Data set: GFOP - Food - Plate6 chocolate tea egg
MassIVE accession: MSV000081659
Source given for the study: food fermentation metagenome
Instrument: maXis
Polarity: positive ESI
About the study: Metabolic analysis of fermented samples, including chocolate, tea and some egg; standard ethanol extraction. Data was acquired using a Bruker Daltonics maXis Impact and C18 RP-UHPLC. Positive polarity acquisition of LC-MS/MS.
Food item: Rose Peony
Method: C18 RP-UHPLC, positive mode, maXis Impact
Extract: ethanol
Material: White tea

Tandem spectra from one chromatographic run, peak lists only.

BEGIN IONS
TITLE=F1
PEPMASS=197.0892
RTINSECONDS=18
138.0657 100
195.0874 31
123.0419 12
110.0694 10
139.0686 5
152.0685 4
END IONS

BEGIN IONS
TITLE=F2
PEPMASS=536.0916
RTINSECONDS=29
153.0175 100
195.0870 89
401.0371 18
364.0543 16
154.0205 11
171.0283 11
419.0521 10
383.0271 10
196.0892 7
249.0276 4
365.0583 4
175.1071 4
419.0093 4
405.0680 3
361.0344 3
437.0624 3
423.0849 3
355.0512 3
226.9885 3
END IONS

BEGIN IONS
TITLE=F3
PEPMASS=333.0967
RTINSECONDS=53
165.0545 100
139.0380 47
163.0391 21
166.0578 9
195.0643 7
177.0549 6
153.0550 5
140.0414 5
181.0503 4
223.0596 4
135.0417 4
149.0612 4
123.0428 3
137.0590 3
147.0456 2
141.0547 2
END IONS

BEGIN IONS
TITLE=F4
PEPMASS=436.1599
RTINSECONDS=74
165.0538 100
333.0955 48
139.0390 37
181.0490 19
334.1020 8
223.0636 8
163.0397 7
166.0576 7
153.0577 7
195.0652 4
177.0538 4
315.0875 4
191.0341 3
140.0424 3
153.0185 3
182.0533 2
205.0470 2
133.0298 2
END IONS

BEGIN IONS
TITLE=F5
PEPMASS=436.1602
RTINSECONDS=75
165.0546 100
333.0963 50
139.0378 27
181.0484 13
334.1000 11
166.0563 9
163.0375 7
315.0856 4
223.0594 4
177.0541 4
153.0536 3
195.0684 3
140.0393 3
165.0155 2
169.0451 2
END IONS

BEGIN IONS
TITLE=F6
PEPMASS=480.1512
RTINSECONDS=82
165.0538 100
333.0970 52
139.0382 45
181.0497 21
334.1010 11
166.0588 11
195.0639 10
153.0177 7
177.0535 6
153.0518 4
163.0460 4
END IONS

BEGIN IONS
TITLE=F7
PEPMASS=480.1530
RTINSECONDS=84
165.0541 100
333.0943 43
139.0393 22
181.0480 17
166.0575 12
334.0973 11
169.0479 8
153.0192 6
223.0600 6
163.0351 5
130.0441 4
153.0568 4
END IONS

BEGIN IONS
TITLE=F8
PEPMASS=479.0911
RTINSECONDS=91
139.0381 100
363.0395 26
243.0179 23
381.0484 19
261.0258 12
140.0411 10
345.0313 7
393.0478 7
260.0420 7
364.0435 7
337.0246 6
169.0494 6
225.0057 5
163.0359 5
335.0583 5
141.0420 5
344.0658 5
179.0658 4
289.0735 4
338.0275 4
231.0164 4
319.0125 4
151.0390 4
349.0233 4
237.0041 3
361.0265 3
257.0340 3
180.9846 3
END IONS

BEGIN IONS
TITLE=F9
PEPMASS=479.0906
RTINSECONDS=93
139.0380 100
363.0368 18
381.0499 12
243.0161 12
225.0091 7
345.0252 7
213.0033 7
140.0459 6
261.0298 6
163.0386 5
273.0309 5
205.0507 4
364.0429 4
337.0223 4
255.0155 4
181.0469 4
375.0386 3
165.0521 3
259.0112 3
393.0374 3
257.0348 3
335.0543 3
337.0600 2
238.0151 2
361.0249 2
197.0061 2
382.0477 2
347.0490 2
END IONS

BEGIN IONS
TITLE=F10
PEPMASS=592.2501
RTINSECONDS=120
250.1068 100
205.0493 33
400.1397 24
262.1065 21
418.1465 15
251.1114 13
327.0858 12
177.0522 12
206.0528 8
139.0404 7
274.0985 6
355.0736 6
419.1567 5
127.0414 4
END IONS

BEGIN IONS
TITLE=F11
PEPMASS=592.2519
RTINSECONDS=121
250.1076 100
205.0498 29
251.1104 20
418.1508 18
262.1064 16
400.1408 13
177.0555 9
179.0331 8
401.1429 8
274.1093 7
327.0868 7
153.0182 6
206.0530 6
217.0511 5
287.0467 5
328.0915 5
355.0764 4
181.0436 4
189.0529 4
419.1529 4
END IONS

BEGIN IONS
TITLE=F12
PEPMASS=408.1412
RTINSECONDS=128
241.0762 100
232.0715 74
217.0687 61
320.1066 28
235.0797 21
204.0604 18
166.0439 13
175.0492 10
195.0863 9
287.0660 9
144.0354 8
153.0406 8
223.0659 8
194.0787 8
210.0760 7
269.0538 6
273.0496 6
138.0646 4
242.0776 4
196.0468 4
201.0730 4
195.0599 3
149.0804 3
218.0701 3
255.0405 3
251.0435 2
243.0743 2
214.0535 2
END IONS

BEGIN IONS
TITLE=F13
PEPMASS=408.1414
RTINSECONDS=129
241.0759 100
232.0714 77
217.0689 72
320.1059 34
235.0791 22
204.0624 18
166.0440 12
287.0651 11
153.0409 11
223.0665 9
144.0368 9
175.0489 9
195.0861 8
194.0791 8
210.0753 7
195.0572 7
269.0558 7
273.0497 6
196.0482 4
138.0650 4
242.0786 4
251.0425 4
218.0723 4
201.0714 3
233.0721 3
149.0836 3
243.0734 3
122.0408 2
END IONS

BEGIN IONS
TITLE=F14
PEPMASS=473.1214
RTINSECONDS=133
315.0605 100
297.0509 62
84.9594 46
279.0393 17
316.0658 12
102.9678 9
163.0388 8
195.0865 8
298.0550 7
287.0651 4
320.1029 4
301.0765 3
429.0678 3
153.0159 3
241.0765 3
269.0493 3
END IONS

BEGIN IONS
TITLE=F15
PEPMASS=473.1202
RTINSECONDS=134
315.0615 100
84.9590 38
297.0508 36
316.0618 15
195.0889 13
102.9709 12
279.0401 11
298.0564 10
163.0383 8
241.0738 7
283.0603 5
317.0652 5
301.0708 5
303.0687 4
320.1080 4
280.0352 4
END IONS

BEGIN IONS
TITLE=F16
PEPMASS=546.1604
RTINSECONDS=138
165.0543 100
139.0380 72
333.0948 32
195.0857 22
177.0546 21
315.0875 12
163.0388 11
166.0580 8
140.0415 6
205.0471 5
485.1070 5
END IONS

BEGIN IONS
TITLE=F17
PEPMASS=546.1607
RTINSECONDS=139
165.0539 100
139.0379 75
177.0550 20
333.0968 18
166.0566 13
315.0858 11
153.0180 9
195.0847 7
334.0995 4
163.0372 4
485.1154 4
189.0545 3
END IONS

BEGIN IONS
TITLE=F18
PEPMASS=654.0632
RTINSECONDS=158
277.0336 100
487.0488 55
303.0131 24
278.0381 13
488.0516 10
304.0164 5
465.0646 5
505.0585 5
394.9941 5
259.0231 4
351.0043 3
321.0279 3
153.0173 3
447.0554 3
369.0151 3
376.9836 3
395.9976 2
END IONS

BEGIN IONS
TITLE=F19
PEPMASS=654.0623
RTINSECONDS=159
277.0341 100
487.0492 53
303.0137 22
278.0359 12
488.0542 9
505.0592 4
447.0526 4
394.9928 4
465.0679 3
304.0164 3
259.0234 3
153.0171 2
127.0372 2
END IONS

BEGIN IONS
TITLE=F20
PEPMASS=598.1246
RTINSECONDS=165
449.0819 100
257.0440 50
139.0363 45
409.0922 43
127.0385 40
431.0739 39
311.0515 37
465.0490 28
483.0642 25
247.0610 22
271.0593 21
297.0354 20
375.0343 20
275.0538 19
135.0450 19
163.0395 18
279.0275 17
446.0787 17
313.0695 16
410.0918 16
151.0357 16
427.1028 15
255.0152 13
291.0882 13
259.0614 13
245.0458 13
215.0233 12
287.0453 12
END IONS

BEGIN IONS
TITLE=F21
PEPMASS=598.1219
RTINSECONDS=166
449.0843 100
483.0627 52
409.0894 51
127.0377 42
257.0453 42
311.0501 41
139.0365 40
247.0598 28
163.0387 26
375.0410 24
313.0725 24
431.0695 24
465.0540 23
279.0254 20
275.0525 19
289.0691 18
297.0309 17
287.0497 16
450.0825 14
135.0430 13
291.0834 13
357.0291 13
329.0640 12
151.0367 12
345.0315 11
410.0985 11
288.0592 10
248.0636 10
END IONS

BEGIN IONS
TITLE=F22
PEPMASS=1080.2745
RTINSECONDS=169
485.1073 100
165.0540 49
486.1117 26
315.0869 22
333.0965 18
139.0375 13
177.0540 9
334.1026 5
487.1140 4
166.0583 4
316.0922 4
178.0605 2
END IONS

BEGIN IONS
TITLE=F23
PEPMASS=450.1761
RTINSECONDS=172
165.0543 100
333.0981 70
139.0385 44
181.0480 12
153.0531 11
163.0387 9
334.1005 8
166.0561 8
195.0637 7
153.0142 7
177.0556 6
277.0341 5
END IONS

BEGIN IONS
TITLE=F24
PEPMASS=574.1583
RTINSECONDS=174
165.0533 100
139.0375 95
127.0388 46
163.0381 37
287.0547 30
333.0960 24
271.0590 21
177.0530 19
301.0704 19
123.0429 17
289.0699 16
315.0861 16
153.0172 14
151.0391 13
409.0875 12
243.0655 11
291.0842 10
247.0579 10
485.1094 9
275.0566 9
140.0411 9
166.0566 8
135.0439 7
299.0559 6
205.0431 5
187.0409 5
334.1054 5
167.0380 5
END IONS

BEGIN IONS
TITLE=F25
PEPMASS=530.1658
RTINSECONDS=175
333.0976 100
165.0537 93
153.0175 70
139.0382 70
208.0959 49
315.0865 34
177.0535 29
191.0675 28
334.1006 22
181.0496 22
485.1056 17
205.0481 14
316.0851 12
190.0839 12
163.0379 10
209.1038 10
528.1484 10
341.1034 8
179.0695 8
486.1110 8
166.0573 7
189.0532 7
273.0771 7
223.0624 7
140.0406 6
203.0703 5
342.1140 5
192.0729 5
END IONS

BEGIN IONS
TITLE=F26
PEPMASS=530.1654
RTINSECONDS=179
333.0955 100
165.0538 57
153.0173 49
139.0388 44
315.0832 28
177.0535 23
334.1001 20
485.1095 20
181.0475 10
153.0519 9
316.0900 8
205.0480 7
486.1139 6
154.0189 6
163.0393 5
166.0557 5
223.0591 4
335.0971 4
273.0731 3
178.0558 3
169.0519 3
195.0658 3
189.0538 2
167.0592 2
297.0756 2
179.0684 2
247.0626 2
END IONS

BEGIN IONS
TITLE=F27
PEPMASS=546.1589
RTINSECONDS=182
165.0539 100
139.0374 47
333.0952 35
315.0855 19
153.0196 16
166.0556 15
177.0536 14
334.0983 7
485.0994 6
205.0456 4
195.0852 3
181.0476 3
373.1845 3
163.0404 3
153.0510 2
457.1334 2
END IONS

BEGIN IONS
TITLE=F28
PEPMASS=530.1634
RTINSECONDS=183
165.0533 100
139.0376 61
333.0956 21
177.0529 17
166.0570 11
315.0844 11
153.0165 9
140.0409 5
334.0982 4
485.1050 4
205.0468 3
316.0862 2
163.0370 2
147.0425 2
181.0483 2
END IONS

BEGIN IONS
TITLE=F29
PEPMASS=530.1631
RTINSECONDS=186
165.0533 100
139.0372 86
333.0940 24
177.0537 22
153.0146 19
315.0834 15
193.0825 13
166.0541 13
205.0456 12
151.0379 8
528.1428 8
358.1264 8
197.0904 6
163.0356 6
210.1096 6
181.0448 6
334.0940 6
301.0664 5
485.1058 5
179.0767 5
203.0672 4
END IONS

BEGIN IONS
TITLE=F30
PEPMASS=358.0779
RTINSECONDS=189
147.0422 100
119.0474 20
257.0344 15
231.0133 6
148.0448 5
152.9863 5
239.0215 5
185.0125 5
161.0139 5
143.0003 4
207.0217 4
END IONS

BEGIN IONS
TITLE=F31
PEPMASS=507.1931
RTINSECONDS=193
165.0526 100
333.0937 62
175.1055 43
139.0367 33
158.0788 22
334.0969 14
181.0471 13
166.0555 9
163.0368 7
129.0997 7
153.0521 5
315.0824 4
176.1095 4
177.0519 3
130.0474 3
195.0621 3
223.0581 3
140.0400 3
169.0486 2
159.0821 2
END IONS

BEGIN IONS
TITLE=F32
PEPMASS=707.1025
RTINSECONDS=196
139.0364 100
289.0669 64
363.0364 26
515.0443 19
163.0359 14
345.0259 14
140.0383 13
205.0463 11
381.0432 11
685.0593 10
497.0350 8
153.0166 7
547.0374 6
533.0511 6
151.0350 6
377.0108 6
290.0701 6
255.0162 5
346.0298 5
327.0209 5
686.0696 5
516.0497 4
407.0212 4
269.0323 4
667.0634 4
347.0045 4
389.0153 4
365.0220 4
END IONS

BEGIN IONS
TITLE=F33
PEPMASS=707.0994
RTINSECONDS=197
139.0366 100
289.0665 57
363.0356 31
205.0475 18
685.0623 17
345.0224 15
515.0395 15
153.0150 12
290.0712 10
381.0434 9
377.0134 9
151.0378 9
140.0401 9
533.0596 8
163.0371 8
389.0141 8
497.0355 7
407.0236 6
327.0151 6
209.0765 6
667.0496 5
364.0399 5
383.0276 5
175.1062 5
686.0723 5
271.0535 5
255.0173 5
244.9924 4
END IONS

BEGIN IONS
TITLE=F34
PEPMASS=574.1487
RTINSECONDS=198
165.0520 100
139.0364 53
333.0919 26
177.0513 17
315.0814 17
166.0554 11
485.1017 8
153.0158 8
334.0955 5
140.0407 4
316.0847 4
486.1052 3
205.0457 3
END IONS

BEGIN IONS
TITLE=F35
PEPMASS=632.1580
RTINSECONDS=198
165.0519 100
139.0366 54
333.0924 30
315.0827 20
177.0518 16
485.1014 16
166.0552 11
153.0155 6
334.0944 5
316.0859 4
140.0393 4
486.1031 4
END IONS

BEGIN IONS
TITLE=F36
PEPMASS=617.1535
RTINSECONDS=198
165.0519 100
539.9979 59
139.0367 56
333.0927 54
315.0807 24
485.1014 22
477.9807 20
558.0087 19
177.0517 19
153.0159 15
475.9853 13
413.9705 11
393.9649 11
415.9683 9
166.0539 8
455.9811 7
334.0971 7
331.9490 7
351.9554 5
181.0482 5
486.1027 4
123.0424 4
316.0839 4
289.9358 3
163.0333 3
317.0959 3
149.0555 2
457.9885 2
END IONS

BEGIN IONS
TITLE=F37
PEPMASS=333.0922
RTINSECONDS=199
165.0519 100
139.0366 54
163.0370 25
135.0417 12
195.0599 12
166.0560 11
223.0510 10
181.0472 9
140.0427 8
153.0175 8
177.0568 8
145.0270 7
153.0518 6
205.0475 6
189.0544 6
121.0248 6
159.0411 5
END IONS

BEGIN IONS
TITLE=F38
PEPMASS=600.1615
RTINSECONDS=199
165.0513 100
139.0364 49
333.0917 35
315.0815 19
177.0516 17
485.1019 12
153.0163 7
166.0555 5
334.0954 5
163.0373 4
321.0585 4
181.0433 3
140.0430 3
153.0503 3
486.1088 2
193.0523 2
205.0456 2
169.0458 2
178.0561 2
END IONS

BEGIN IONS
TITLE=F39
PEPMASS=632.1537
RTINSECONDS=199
165.0517 100
139.0362 56
333.0916 24
177.0518 18
315.0818 17
485.1011 12
166.0551 9
153.0149 6
334.0953 5
140.0390 5
316.0854 4
486.1037 3
END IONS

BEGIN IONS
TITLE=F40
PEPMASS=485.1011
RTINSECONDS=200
165.0517 100
139.0355 62
153.0148 18
177.0513 12
333.0922 12
166.0540 10
140.0384 7
315.0812 5
163.0356 4
181.0439 4
147.0428 3
189.0535 3
205.0440 3
153.0510 3
149.0555 3
334.0940 2
123.0428 2
END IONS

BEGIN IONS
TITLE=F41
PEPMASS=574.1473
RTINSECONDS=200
165.0515 100
139.0362 56
333.0916 22
177.0509 19
315.0819 14
166.0553 10
317.0966 10
153.0147 9
485.1016 5
140.0389 5
334.0956 4
205.0452 3
316.0859 3
469.1054 2
END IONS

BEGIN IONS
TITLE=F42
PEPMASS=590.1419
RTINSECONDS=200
165.0517 100
139.0360 60
333.0918 39
315.0824 23
177.0529 17
485.1013 11
166.0554 10
153.0173 10
140.0384 6
316.0844 6
379.0757 6
409.0850 5
181.0456 5
439.1013 5
334.0935 5
355.0771 4
457.1007 4
325.0647 4
337.0619 4
167.0557 4
391.0751 3
205.0452 3
178.0558 3
163.0388 3
295.0532 3
486.1048 3
154.0193 2
427.0964 2
END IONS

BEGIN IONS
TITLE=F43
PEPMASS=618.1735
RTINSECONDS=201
165.0513 100
539.9979 83
139.0358 56
477.9828 32
558.0081 32
333.0918 29
177.0522 20
393.9629 19
455.9791 18
475.9872 18
315.0820 15
415.9681 14
485.1025 13
413.9693 11
153.0152 11
331.9480 9
166.0546 8
114.0889 7
334.0938 7
351.9539 7
457.9753 6
123.0418 5
540.9997 5
125.9893 4
291.9325 4
149.0589 4
478.9773 4
316.0848 4
END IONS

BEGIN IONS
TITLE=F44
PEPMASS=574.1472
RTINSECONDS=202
165.0514 100
123.0415 65
317.0961 49
149.0565 42
177.0514 37
469.1051 18
299.0871 18
139.0356 11
318.1004 11
166.0553 10
153.0159 10
124.0451 5
178.0546 4
470.1091 4
150.0596 4
333.0908 4
114.0888 4
300.0931 3
163.0363 3
315.0824 2
END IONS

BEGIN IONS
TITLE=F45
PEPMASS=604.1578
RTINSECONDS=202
165.0520 100
139.0361 56
315.0796 23
333.0919 21
177.0529 20
153.0160 16
166.0565 15
163.0324 8
247.0164 7
123.0415 6
149.0545 6
499.1150 6
485.0981 6
317.1039 5
151.0385 5
601.1248 4
178.0528 4
334.0948 4
319.0762 4
289.0660 4
205.0466 4
219.0267 4
269.0580 4
321.0625 4
181.0460 3
297.0781 3
602.1266 3
END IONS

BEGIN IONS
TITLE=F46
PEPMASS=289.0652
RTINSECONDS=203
287.0494 100
139.0354 24
241.0446 6
263.0045 6
213.0511 6
187.0345 5
269.0394 4
203.0293 4
163.0346 4
201.0043 3
153.0158 3
244.9910 2
205.0459 2
END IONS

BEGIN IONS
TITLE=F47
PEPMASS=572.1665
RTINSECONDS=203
165.0510 100
317.0956 76
123.0410 67
149.0563 38
177.0510 38
299.0852 24
153.0150 20
469.1036 20
318.0993 17
166.0550 11
139.0355 7
124.0448 6
300.0889 5
470.1087 5
181.0459 5
114.0884 5
251.1339 4
178.0535 4
150.0592 4
147.0404 3
153.0513 3
281.0764 3
163.0350 3
131.0468 2
218.0779 2
207.0614 2
END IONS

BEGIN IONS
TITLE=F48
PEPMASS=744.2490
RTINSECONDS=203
250.1022 100
262.1023 56
205.0456 21
400.1324 21
570.1505 19
251.1062 14
263.1057 9
571.1530 8
177.0508 6
401.1352 5
355.0742 4
327.0802 3
217.0449 3
238.1012 3
139.0355 3
175.1053 2
206.0491 2
END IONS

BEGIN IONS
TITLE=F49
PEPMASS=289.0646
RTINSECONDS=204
287.0490 100
139.0353 24
241.0443 5
187.0349 4
163.0352 4
213.0490 4
263.0015 4
269.0374 3
123.0415 3
289.0619 3
153.0149 2
151.0367 2
END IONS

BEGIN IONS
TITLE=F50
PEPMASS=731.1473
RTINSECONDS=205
289.0642 100
139.0358 96
287.0496 80
409.0844 69
275.0494 67
247.0557 54
163.0350 52
123.0403 52
127.0361 48
135.0410 45
271.0539 44
259.0541 39
301.0641 33
261.0706 30
151.0348 29
231.0621 20
153.0153 19
273.0700 18
288.0529 17
427.0961 17
233.0384 16
167.0296 15
283.0561 15
410.0875 15
290.0681 14
257.0377 14
179.0296 14
276.0527 13
END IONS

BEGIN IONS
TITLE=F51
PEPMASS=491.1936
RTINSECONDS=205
165.0511 100
317.0957 76
175.1036 46
158.0778 24
318.0984 17
123.0406 14
166.0545 11
147.0413 8
207.0607 8
129.0997 7
153.0503 6
176.1058 5
195.0617 3
159.0795 3
177.0508 2
299.0839 2
130.0465 2
319.1009 2
END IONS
